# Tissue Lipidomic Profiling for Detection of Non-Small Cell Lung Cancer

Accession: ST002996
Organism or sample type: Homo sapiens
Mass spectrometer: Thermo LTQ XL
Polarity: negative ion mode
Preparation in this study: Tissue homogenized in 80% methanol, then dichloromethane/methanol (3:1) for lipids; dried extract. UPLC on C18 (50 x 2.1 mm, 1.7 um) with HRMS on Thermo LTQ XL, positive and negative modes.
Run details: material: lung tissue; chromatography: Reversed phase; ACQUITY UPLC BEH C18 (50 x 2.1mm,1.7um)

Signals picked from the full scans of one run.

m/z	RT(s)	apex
959.7338	878	1.5e5
239.0596	879	9.7e5
165.0400	879	8.1e5
313.0789	879	6.3e5
710.6679	879	5.5e5
1026.7763	879	5.4e5
149.0086	879	4.7e5
1037.7807	879	4.6e5
988.7760	879	3.2e5
224.0274	879	2.1e5
297.0474	879	2.0e5
1014.7892	879	1.6e5
225.0251	879	1.5e5
700.6391	879	1.4e5
240.0586	879	1.2e5
241.0567	879	1.1e5
146.0237	880	7.1e5
778.6552	880	3.3e5
133.0396	880	8.1e4
1052.7919	881	1.3e5
190.8877	881	1.2e5
200.9396	881	1.1e5
822.6822	881	1.1e5
316.9482	881	1.1e5
915.7540	881	1.0e5
341.0876	881	1.0e5
256.9553	881	9.9e4
426.1259	883	3.6e5
766.6942	883	1.7e5
754.6944	883	1.1e5
225.0127	883	8.7e4
804.5749	884	4.1e5
221.0245	884	2.6e5
201.9403	884	1.7e5
938.7596	884	1.3e5
964.7755	884	1.2e5
411.0730	884	1.2e5
188.8870	884	1.0e5
1011.8123	884	9.8e4
222.8780	884	7.7e4
296.0682	885	6.8e5
856.6815	885	6.3e5
204.9399	885	2.3e5
985.7972	885	2.0e5
203.9406	885	9.2e4
161.8932	885	8.8e4
235.9259	885	8.0e4
694.6365	886	5.1e5
431.1411	886	2.7e5
762.6240	886	2.4e5
852.6920	886	1.5e5
415.1100	886	1.1e5
774.6761	886	1.0e5
784.7024	886	9.8e4
801.6943	886	9.0e4
112.9885	886	8.5e4
538.1142	887	1.3e5
170.9434	887	1.1e5
470.1268	888	6.8e5
154.9728	888	2.0e5
447.0702	888	1.6e5
119.0238	888	1.4e5
195.9970	888	1.2e5
116.0242	888	8.3e4
437.0422	888	8.2e4
591.0773	888	7.9e4
429.1255	888	7.8e4
165.0400	890	9.4e5
313.0789	890	8.0e5
149.0086	890	6.1e5
445.0736	890	4.2e5
180.9723	890	3.3e5
224.0273	890	3.1e5
195.0245	890	2.9e5
862.6852	890	2.9e5
225.0250	890	2.4e5
240.0589	890	1.6e5
241.0566	890	1.4e5
314.0784	890	1.4e5
152.9772	890	1.3e5
146.9649	890	1.2e5
523.0898	891	3.6e5
271.1037	891	3.3e5
181.0629	891	2.0e5
477.0847	891	1.8e5
513.0609	891	1.7e5
297.0692	891	1.5e5
471.0779	891	1.5e5
435.0447	891	1.2e5
263.9853	891	9.8e4
187.8882	891	8.6e4
724.6836	892	7.4e5
792.6707	892	4.3e5
714.6549	892	2.1e5
138.0186	892	1.7e5
741.6747	892	1.5e5
170.8324	893	1.1e6
168.8354	893	6.7e5
469.0216	893	5.8e5
840.6865	893	5.5e5
